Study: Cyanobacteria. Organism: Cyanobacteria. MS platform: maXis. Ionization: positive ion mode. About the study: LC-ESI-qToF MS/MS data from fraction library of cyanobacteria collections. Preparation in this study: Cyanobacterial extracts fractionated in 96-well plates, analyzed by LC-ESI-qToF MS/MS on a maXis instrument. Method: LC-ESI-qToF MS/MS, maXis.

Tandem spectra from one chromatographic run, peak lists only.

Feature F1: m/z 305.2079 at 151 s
55.048 901
125.059 720
128.049 835
172.095 999
183.927 737
200.169 770
227.962 966
229.075 704
235.009 753
238.073 885
258.943 720
266.920 949
272.908 917
303.152 818

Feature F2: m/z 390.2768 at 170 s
91.055 123
97.008 100
117.072 108
178.074 159
270.143 112
304.968 106
358.217 220
367.117 131
370.029 132
370.178 129
374.220 125
376.229 999
388.221 146
388.269 134

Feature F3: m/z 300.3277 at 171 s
140.140 999
168.100 409
169.119 431
172.127 416
178.119 689
197.095 439
205.079 598
208.097 560
221.113 424
229.166 446
235.161 409
248.128 439
257.133 409
263.733 643

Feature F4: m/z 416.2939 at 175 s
186.902 593
221.082 583
221.150 572
224.090 562
225.086 520
237.137 604
266.166 552
283.102 999
285.145 541
295.132 604
301.177 645
335.975 676
346.149 552
414.210 614

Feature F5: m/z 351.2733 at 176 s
105.069 549
145.099 412
147.084 480
167.077 419
172.078 465
197.075 412
205.147 427
241.092 404
285.115 495
293.077 404
313.170 457
336.683 427
349.157 503
349.197 999

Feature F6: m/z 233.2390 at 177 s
83.040 421
103.952 388
105.067 999
125.088 396
133.086 512
149.026 454
159.122 380
163.117 652
167.106 388
189.118 446
191.059 405
191.081 520
209.149 413
230.962 429

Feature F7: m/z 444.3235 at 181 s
167.043 356
190.070 327
205.133 333
208.083 356
229.074 442
244.226 350
258.108 356
266.182 942
329.940 327
367.177 999
400.200 322
428.211 339
442.244 442
442.293 563

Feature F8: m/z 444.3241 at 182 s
165.123 313
247.123 329
262.062 324
266.183 999
267.181 718
291.121 319
367.218 453
387.165 329
387.204 324
410.160 324
413.326 329
424.221 324
442.333 405
444.326 346

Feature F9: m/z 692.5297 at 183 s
100.106 574
199.139 522
204.094 986
327.142 503
328.183 999
330.195 509
363.158 516
365.191 470
496.303 580
545.296 715
557.836 451
576.862 883
674.892 535
689.894 458

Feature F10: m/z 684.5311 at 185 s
159.070 599
183.150 509
307.137 412
312.189 786
327.139 509
335.096 477
350.189 412
353.228 509
451.763 419
552.371 638
568.859 954
569.361 644
648.397 516
675.405 999

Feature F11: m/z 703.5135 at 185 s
365.195 585
400.198 511
424.852 489
599.841 511
631.345 659
639.852 525
640.824 607
667.889 814
670.368 666
670.873 540
681.864 999
696.396 577
697.886 681
699.903 540

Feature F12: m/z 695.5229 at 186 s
100.109 839
173.123 569
186.100 583
329.138 610
443.275 708
460.789 673
503.266 590
684.408 659
684.914 555
686.392 596
686.890 700
687.382 631
692.408 916
692.892 999

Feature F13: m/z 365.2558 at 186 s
105.063 470
164.076 518
165.082 512
188.105 530
195.093 680
205.082 596
207.098 999
222.120 668
226.953 494
278.139 440
319.145 969
333.170 777
363.173 728
363.213 433

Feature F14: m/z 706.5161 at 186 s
365.193 205
487.804 123
594.226 133
616.843 133
658.851 152
667.854 169
689.381 224
696.899 209
697.895 131
698.402 152
703.381 995
703.886 999
704.385 647
704.882 415

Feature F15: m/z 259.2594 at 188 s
105.066 494
143.034 488
144.032 563
171.061 999
172.109 627
179.036 314
182.077 302
188.957 302
199.093 511
202.921 308
213.213 325
244.077 290
257.127 796
257.198 674

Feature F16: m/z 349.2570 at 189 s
105.066 232
112.010 110
128.148 135
140.075 106
157.072 118
165.090 106
191.067 108
234.932 112
243.083 108
269.156 168
325.687 131
330.218 108
331.182 174
347.179 999

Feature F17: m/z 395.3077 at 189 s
151.111 175
179.068 175
192.807 201
241.090 175
254.161 175
257.008 175
289.213 185
332.235 185
365.152 191
374.209 356
375.213 340
376.222 501
392.220 181
393.222 999

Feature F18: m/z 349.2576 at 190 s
208.146 59
221.111 128
245.170 61
247.133 60
251.123 85
269.135 180
286.127 69
290.898 66
324.191 62
329.175 72
329.947 63
331.193 122
347.182 999
347.277 155

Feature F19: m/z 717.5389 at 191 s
100.109 412
227.129 444
232.095 576
239.139 486
365.194 512
566.298 407
651.852 428
687.363 423
708.900 481
711.417 470
714.415 486
714.928 999
715.408 428
715.895 476

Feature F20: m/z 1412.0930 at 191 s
385.245 327
585.352 372
798.430 318
816.459 318
936.612 470
955.590 314
1339.810 506
1375.823 457
1376.823 444
1377.814 336
1393.819 941
1394.842 999
1395.817 332
1395.860 421

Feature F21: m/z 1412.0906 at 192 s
456.274 489
458.264 220
579.398 223
585.356 307
954.575 430
955.583 360
1358.776 252
1375.844 231
1376.808 307
1383.864 278
1393.827 999
1394.824 551
1394.834 601
1396.838 234

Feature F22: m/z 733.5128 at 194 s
379.240 270
538.749 196
548.769 165
556.292 163
569.790 180
583.790 257
584.298 214
687.868 288
692.889 170
693.388 166
728.902 255
729.409 886
729.909 999
730.412 468

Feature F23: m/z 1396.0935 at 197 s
364.666 219
385.245 350
585.357 535
586.362 388
938.593 199
939.598 205
954.616 205
1268.756 312
1342.801 197
1351.859 251
1359.827 324
1377.833 681
1378.847 999
1379.836 459

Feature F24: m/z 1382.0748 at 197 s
555.297 301
555.344 337
571.338 384
572.362 360
581.420 337
589.812 337
709.475 307
809.506 325
831.007 307
1038.637 331
1078.657 355
1151.767 343
1363.817 999
1364.826 467

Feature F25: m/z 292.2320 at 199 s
133.087 136
142.080 133
146.093 638
147.100 566
160.082 231
160.111 999
161.115 443
171.098 145
174.126 140
217.153 224
246.134 152
255.174 164
256.199 266
273.179 183

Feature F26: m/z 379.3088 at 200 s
105.068 121
129.082 98
200.186 96
220.071 83
228.088 109
301.136 95
311.141 91
320.264 101
338.062 88
358.220 182
359.215 143
376.225 83
377.107 86
377.226 999

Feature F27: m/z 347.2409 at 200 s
111.075 674
137.060 710
155.081 602
165.051 674
207.096 867
209.138 794
220.080 638
247.127 999
251.224 614
263.132 794
297.180 590
297.681 722
314.187 590
329.173 987

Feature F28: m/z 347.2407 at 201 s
181.101 564
182.997 658
189.165 611
207.094 917
209.100 800
232.013 576
247.093 588
266.160 588
303.159 670
313.166 999
328.199 682
329.000 576
345.163 776
345.214 999

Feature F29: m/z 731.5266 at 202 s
375.209 167
377.224 753
378.233 181
379.240 999
380.248 309
575.802 185
579.810 205
710.398 228
710.903 205
727.893 157
728.407 989
728.909 647
729.407 281
729.922 197

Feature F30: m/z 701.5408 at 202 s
204.096 62
211.140 79
232.091 70
379.245 84
580.408 77
582.880 169
583.384 126
689.420 146
689.918 115
690.425 80
698.427 999
698.929 627
699.431 521
699.931 136
